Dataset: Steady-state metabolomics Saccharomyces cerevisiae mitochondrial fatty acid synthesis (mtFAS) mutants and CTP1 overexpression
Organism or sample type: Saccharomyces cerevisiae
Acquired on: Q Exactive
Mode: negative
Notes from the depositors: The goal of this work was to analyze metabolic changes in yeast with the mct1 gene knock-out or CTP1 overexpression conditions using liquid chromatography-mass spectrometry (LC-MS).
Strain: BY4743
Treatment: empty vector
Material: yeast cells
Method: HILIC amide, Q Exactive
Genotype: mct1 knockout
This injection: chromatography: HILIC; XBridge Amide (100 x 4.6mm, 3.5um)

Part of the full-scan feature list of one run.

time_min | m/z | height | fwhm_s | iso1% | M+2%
1.46 | 293.179 | 1.8e7 | 4 | 18 | 6
1.46 | 309.174 | 7.1e6 | 5 | 15 | -
1.46 | 367.216 | 3.1e6 | 4 | 36 | -
1.46 | 381.232 | 2.8e6 | 4 | 27 | -
1.48 | 81.046 | 3.2e6 | 1 | - | -
1.48 | 275.094 | 1.7e7 | 6 | - | -
1.48 | 228.043 | 1.2e7 | 5 | 14 | 34
1.48 | 274.098 | 4.4e6 | 4 | - | -
1.49 | 353.200 | 4.4e6 | 5 | - | -
1.49 | 397.227 | 3.1e6 | 5 | - | -
1.49 | 411.242 | 2.4e6 | 5 | - | -
1.51 | 313.164 | 2.8e6 | 4 | - | -
1.51 | 297.153 | 1.4e7 | 4 | - | -
1.52 | 653.302 | 1.1e7 | 4 | 36 | 8
1.52 | 151.099 | 2.5e6 | 3 | - | -
1.52 | 82.030 | 6.4e6 | 2 | - | -
1.52 | 81.046 | 4.3e6 | 17 | - | -
1.54 | 134.895 | 9.1e6 | 2 | - | -
1.55 | 289.110 | 5.4e6 | 1 | - | -
1.55 | 162.903 | 2.4e6 | 3 | - | -
1.56 | 120.021 | 7.1e6 | 4 | - | -
1.56 | 82.030 | 6.5e6 | 3 | - | -
1.56 | 121.028 | 3.4e6 | 2 | - | -
1.56 | 131.041 | 2.9e6 | 7 | - | -
1.56 | 124.016 | 2.4e6 | 2 | - | -
1.57 | 250.145 | 9.3e6 | 3 | - | -
1.57 | 126.905 | 6.8e6 | 4 | - | -
1.58 | 82.041 | 5.8e6 | 5 | - | -
1.59 | 82.030 | 5.3e6 | 1 | - | -
1.61 | 82.030 | 4.5e6 | 1 | - | -
1.61 | 289.110 | 5.9e6 | 5 | - | -
1.63 | 275.094 | 1.1e7 | 1 | - | -
1.63 | 134.895 | 4.0e6 | 1 | - | -
1.63 | 274.098 | 2.8e6 | 1 | - | -
1.64 | 82.030 | 5.6e6 | 2 | - | -
1.65 | 134.895 | 4.7e6 | 1 | - | -
1.66 | 82.041 | 6.2e6 | 2 | - | -
1.66 | 82.030 | 5.4e6 | 3 | - | -
1.69 | 239.129 | 6.0e6 | 4 | - | -
1.70 | 195.139 | 9.9e6 | 4 | 13 | -
1.70 | 82.041 | 5.9e6 | 1 | - | -
1.70 | 241.996 | 3.1e6 | 4 | 29 | -
1.70 | 82.030 | 5.0e6 | 1 | - | -
1.71 | 82.041 | 5.4e6 | 1 | - | -
1.72 | 695.312 | 1.8e7 | 2 | 37 | 6
1.72 | 678.297 | 1.1e7 | 2 | 33 | -
1.72 | 379.216 | 2.8e6 | 4 | - | -
1.72 | 671.268 | 2.8e6 | 2 | - | -
1.73 | 134.895 | 1.8e7 | 1 | - | -
1.73 | 239.060 | 1.5e7 | 1 | - | -
1.73 | 91.022 | 7.9e6 | 1 | - | -
1.73 | 199.007 | 6.9e6 | 4 | - | -
1.73 | 82.030 | 5.3e6 | 1 | - | -
1.73 | 297.047 | 4.4e6 | 1 | - | -
1.73 | 313.079 | 3.9e6 | 1 | - | -
1.73 | 225.025 | 3.4e6 | 1 | - | -
1.73 | 149.010 | 3.2e6 | 1 | - | -
1.74 | 121.028 | 3.1e6 | 3 | - | -
1.74 | 82.041 | 6.4e6 | 4 | - | -
1.75 | 134.895 | 6.9e6 | 1 | - | -
1.75 | 444.250 | 3.0e6 | 5 | - | -
1.75 | 447.134 | 6.5e6 | 2 | 22 | -
1.75 | 623.158 | 2.8e6 | 3 | - | -
1.76 | 82.030 | 5.3e6 | 6 | - | -
1.76 | 124.992 | 8.9e6 | 3 | - | -
1.78 | 443.248 | 9.2e6 | 4 | - | -
1.78 | 289.181 | 4.4e6 | 3 | 19 | -
1.78 | 149.010 | 6.6e6 | 3 | - | -
1.78 | 164.084 | 4.1e6 | 3 | - | -
1.79 | 220.147 | 4.2e6 | 4 | - | -
1.79 | 244.171 | 2.9e6 | 3 | - | -
1.79 | 81.046 | 3.8e6 | 5 | - | -
1.80 | 221.155 | 1.8e7 | 3 | 14 | -
1.80 | 277.144 | 1.1e7 | 3 | 18 | -
1.80 | 431.139 | 8.1e6 | 5 | - | -
1.80 | 433.012 | 7.7e6 | 2 | 31 | 24
1.80 | 507.031 | 7.3e6 | 2 | - | -
1.80 | 313.217 | 5.5e6 | 3 | 27 | -
1.80 | 300.026 | 5.4e6 | 2 | - | -
1.80 | 248.080 | 5.2e6 | 3 | 37 | -
1.80 | 508.031 | 4.4e6 | 1 | - | -
1.80 | 298.046 | 4.3e6 | 2 | - | -
1.80 | 387.025 | 3.5e6 | 7 | - | -
1.80 | 357.014 | 3.3e6 | 2 | - | -
1.80 | 417.322 | 3.1e6 | 3 | - | -
1.80 | 419.051 | 2.9e6 | 1 | - | -
1.80 | 581.050 | 2.8e6 | 2 | - | -
1.80 | 315.075 | 2.6e6 | 2 | - | -
1.80 | 457.296 | 2.5e6 | 2 | - | -
1.80 | 461.044 | 2.5e6 | 3 | - | -
1.80 | 313.078 | 2.0e7 | 2 | - | -
1.80 | 301.166 | 1.1e7 | 4 | - | -
1.80 | 172.080 | 6.9e6 | 2 | - | -
1.80 | 279.233 | 5.9e6 | 3 | - | -
1.80 | 461.187 | 4.4e6 | 3 | - | -
1.80 | 301.023 | 4.1e6 | 2 | - | -
1.80 | 207.139 | 4.0e6 | 2 | - | -
1.80 | 74.991 | 3.9e6 | 3 | - | -
1.80 | 235.134 | 3.9e6 | 3 | - | -
1.80 | 314.078 | 3.7e6 | 2 | - | -
1.80 | 226.007 | 3.5e6 | 2 | - | -
1.80 | 331.228 | 3.3e6 | 3 | - | -
1.81 | 136.892 | 1.0e7 | 2 | - | -
1.81 | 126.905 | 7.8e6 | 1 | - | -
1.81 | 275.095 | 5.1e6 | 2 | - | -
1.81 | 359.048 | 3.9e6 | 2 | - | -
1.81 | 135.971 | 3.3e6 | 2 | - | -
1.81 | 313.006 | 2.8e6 | 3 | - | -
1.81 | 289.110 | 2.8e6 | 3 | - | -
1.82 | 533.080 | 1.9e7 | 3 | - | -
1.82 | 509.028 | 2.7e6 | 4 | - | -
1.82 | 253.229 | 2.6e6 | 2 | - | -
1.82 | 121.028 | 3.1e6 | 2 | - | -
1.82 | 124.016 | 2.5e6 | 2 | - | -
1.83 | 107.038 | 2.7e6 | 2 | - | -
1.83 | 97.005 | 2.5e6 | 3 | - | -
1.83 | 253.231 | 5.2e6 | 3 | - | -
1.83 | 211.134 | 4.6e6 | 5 | - | -
1.83 | 267.196 | 5.2e6 | 4 | 24 | -
1.83 | 352.188 | 4.6e6 | 2 | - | -
1.83 | 224.032 | 3.8e6 | 4 | - | -
1.83 | 628.469 | 3.7e6 | 2 | 40 | -
1.83 | 420.250 | 3.3e6 | 1 | - | -
1.83 | 613.338 | 3.2e6 | 4 | - | -
1.83 | 171.103 | 2.9e6 | 4 | - | -
1.83 | 341.270 | 2.6e6 | 3 | - | -
1.83 | 695.453 | 2.6e6 | 3 | - | -
1.83 | 555.391 | 2.4e6 | 3 | - | -
1.84 | 110.958 | 1.5e7 | 2 | - | -
1.84 | 124.992 | 1.2e7 | 2 | - | -
1.84 | 136.892 | 9.7e6 | 1 | - | -
1.84 | 126.905 | 8.9e6 | 2 | - | -
1.84 | 318.255 | 3.7e6 | 3 | - | -
1.84 | 126.953 | 2.6e6 | 3 | - | -
1.85 | 194.906 | 8.9e6 | 2 | - | -
1.85 | 135.971 | 2.6e6 | 2 | - | -
1.85 | 240.059 | 8.7e6 | 3 | - | -
1.85 | 270.215 | 7.1e6 | 2 | - | -
1.85 | 283.191 | 4.9e6 | 1 | - | -
1.85 | 653.302 | 4.6e6 | 1 | - | -
1.85 | 292.228 | 2.4e6 | 3 | - | -
1.86 | 224.028 | 1.8e7 | 4 | 9 | -
1.86 | 225.025 | 1.1e7 | 4 | - | -
1.86 | 285.207 | 7.7e6 | 3 | 19 | -
1.86 | 199.007 | 5.7e6 | 3 | - | -
1.86 | 326.147 | 4.6e6 | 3 | 36 | -
1.86 | 320.050 | 3.6e6 | 1 | - | -
1.86 | 340.228 | 3.4e6 | 3 | 26 | -
1.86 | 241.217 | 3.0e6 | 4 | - | -
1.86 | 159.082 | 3.6e6 | 3 | - | -
1.87 | 82.041 | 4.3e6 | 2 | - | -
1.88 | 477.182 | 4.8e6 | 4 | - | -
1.88 | 445.187 | 3.9e6 | 3 | 41 | -
1.88 | 495.192 | 3.0e6 | 4 | - | -
1.88 | 642.410 | 2.8e6 | 3 | - | -
1.88 | 509.203 | 2.5e6 | 3 | - | -
1.88 | 493.244 | 2.4e6 | 4 | - | -
1.89 | 228.205 | 9.8e6 | 4 | - | -
1.89 | 285.083 | 3.0e6 | 3 | - | -
1.89 | 231.175 | 2.8e6 | 4 | - | -
1.90 | 279.124 | 4.0e6 | 6 | - | -
1.90 | 249.150 | 2.9e6 | 4 | - | -
1.90 | 271.228 | 1.5e7 | 3 | 21 | -
1.90 | 414.200 | 1.3e7 | 5 | - | -
1.90 | 335.152 | 1.0e7 | 4 | 42 | -
1.90 | 163.040 | 6.5e6 | 3 | - | -
1.90 | 286.185 | 6.1e6 | 2 | - | -
1.90 | 475.198 | 4.4e6 | 5 | - | -
1.90 | 117.929 | 4.1e6 | 3 | - | -
1.90 | 213.186 | 3.7e6 | 4 | - | -
1.90 | 91.056 | 2.7e6 | 4 | - | -
1.90 | 290.071 | 2.5e6 | 5 | - | -
1.91 | 433.012 | 5.6e6 | 6 | - | -
1.91 | 641.406 | 5.5e6 | 3 | - | -
1.91 | 432.289 | 4.6e6 | 3 | 35 | -
1.91 | 165.056 | 4.1e6 | 5 | - | -
1.91 | 379.216 | 3.9e6 | 2 | - | -
1.91 | 449.173 | 1.8e7 | 3 | 34 | 30
1.91 | 513.122 | 1.6e7 | 1 | 36 | -
1.91 | 549.076 | 1.5e7 | 1 | 30 | -
1.91 | 613.375 | 1.2e7 | 3 | - | -
1.91 | 429.191 | 1.2e7 | 4 | 21 | -
1.91 | 82.041 | 3.5e6 | 1 | - | -
1.91 | 309.171 | 3.4e6 | 4 | - | -
1.91 | 671.312 | 3.1e6 | 3 | - | -
1.91 | 433.317 | 2.5e6 | 4 | - | -
1.91 | 421.155 | 1.0e7 | 2 | 20 | 30
1.91 | 385.179 | 5.5e6 | 4 | 25 | -
1.91 | 406.260 | 2.9e6 | 3 | - | -
1.92 | 194.906 | 1.5e7 | 1 | - | -
1.92 | 134.895 | 1.4e7 | 1 | - | -
1.92 | 96.960 | 1.3e7 | 7 | - | -
1.92 | 234.001 | 1.2e7 | 2 | - | -
1.92 | 110.976 | 1.0e7 | 3 | - | -
1.92 | 261.016 | 7.5e6 | 3 | - | -
1.92 | 331.016 | 7.4e6 | 3 | 15 | -
1.92 | 229.044 | 4.7e6 | 2 | - | -
1.92 | 448.174 | 4.4e6 | 2 | - | -
1.92 | 136.892 | 4.1e6 | 3 | - | -
1.92 | 192.034 | 2.5e6 | 6 | - | -
